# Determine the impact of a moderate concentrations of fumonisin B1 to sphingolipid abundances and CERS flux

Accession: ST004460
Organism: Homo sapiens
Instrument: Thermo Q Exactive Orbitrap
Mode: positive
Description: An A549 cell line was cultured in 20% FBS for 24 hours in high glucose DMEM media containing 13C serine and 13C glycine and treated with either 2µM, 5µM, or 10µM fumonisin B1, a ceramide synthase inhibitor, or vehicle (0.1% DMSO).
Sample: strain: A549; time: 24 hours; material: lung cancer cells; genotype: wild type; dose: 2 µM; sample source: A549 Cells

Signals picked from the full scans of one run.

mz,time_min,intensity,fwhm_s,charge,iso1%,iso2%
760.585,11.17,2.6e5,8,-,-,-
1453.102,11.17,2.5e5,4,-,-,-
747.558,11.17,2.2e5,3,-,-,-
829.679,11.17,2.2e5,3,-,-,-
1226.810,11.17,2.1e5,4,-,-,-
369.351,11.17,2.0e5,8,-,-,-
752.676,11.17,1.6e5,5,-,-,-
762.507,11.18,9.8e5,6,1,60,-
1674.177,11.18,3.8e5,3,-,-,-
1464.895,11.18,3.6e5,4,1,111,-
664.457,11.18,3.4e5,8,-,-,-
563.540,11.18,2.0e5,9,-,-,-
399.251,11.18,1.7e5,6,-,-,-
912.565,11.19,1.1e6,4,-,-,-
734.569,11.19,1.0e6,4,1,44,-
617.550,11.19,8.1e5,8,-,-,-
618.554,11.19,5.5e5,8,-,-,-
761.525,11.19,2.6e5,4,-,-,-
763.547,11.19,2.1e5,3,-,-,-
878.569,11.20,1.4e6,3,1,60,-
764.293,11.20,5.3e5,5,-,-,-
1479.113,11.20,2.5e5,4,-,-,-
676.490,11.20,2.0e5,6,-,-,-
1471.148,11.21,1.1e6,3,1,68,53
688.528,11.21,8.5e5,8,-,-,-
969.538,11.21,5.3e5,6,-,-,-
1426.137,11.22,1.5e6,3,1,63,71
1590.131,11.22,5.5e5,6,-,-,-
1384.090,11.22,5.5e5,4,1,93,-
1615.130,11.22,5.4e5,3,-,-,-
1614.129,11.22,3.2e5,7,-,-,-
760.489,11.22,2.7e5,4,-,-,-
802.559,11.22,2.2e5,3,-,-,-
1421.106,11.22,1.7e6,3,1,89,84
540.503,11.22,1.6e6,4,1,31,-
1434.109,11.22,1.5e6,5,-,-,-
1210.814,11.22,8.9e5,5,1,117,36
666.484,11.22,7.1e5,5,-,-,-
1430.134,11.22,4.8e5,2,-,-,-
1519.127,11.22,4.4e5,6,-,-,-
